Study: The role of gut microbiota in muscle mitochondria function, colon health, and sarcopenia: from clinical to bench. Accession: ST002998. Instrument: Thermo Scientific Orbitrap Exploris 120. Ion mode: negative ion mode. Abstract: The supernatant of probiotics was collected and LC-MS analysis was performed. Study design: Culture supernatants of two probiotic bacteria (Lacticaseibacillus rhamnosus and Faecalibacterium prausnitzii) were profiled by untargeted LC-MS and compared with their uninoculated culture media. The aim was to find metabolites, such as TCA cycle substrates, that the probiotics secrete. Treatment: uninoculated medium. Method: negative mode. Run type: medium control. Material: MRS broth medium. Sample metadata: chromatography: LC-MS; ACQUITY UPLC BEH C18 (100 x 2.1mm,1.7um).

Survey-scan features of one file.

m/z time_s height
186.0 220 5.7e5
332.1 220 5.1e5
710.3 220 4.9e5
389.2 220 4.7e5
265.1 220 3.9e5
296.1 220 3.5e5
232.1 220 3.5e5
185.1 220 3.4e5
261.1 220 3.3e5
815.4 220 3.3e5
677.3 220 3.1e5
95.0 220 3.1e5
408.2 220 3.0e5
590.8 220 2.9e5
447.2 220 2.6e5
603.3 220 2.5e5
377.2 220 2.4e5
284.1 220 2.4e5
610.2 220 2.4e5
443.2 220 2.3e5
500.3 220 2.2e5
631.3 220 2.1e5
444.2 220 2.1e5
545.3 220 2.1e5
248.0 220 2.0e5
647.3 220 1.9e5
144.0 220 1.9e5
289.1 220 1.9e5
667.3 220 1.9e5
452.2 220 1.8e5
325.1 220 1.6e5
276.1 220 1.6e5
266.1 220 1.5e5
277.1 220 1.4e5
592.8 220 1.2e5
416.2 220 1.0e5
335.1 220 9.8e4
630.2 220 7.6e4
438.2 220 7.5e4
218.0 221 1.2e6
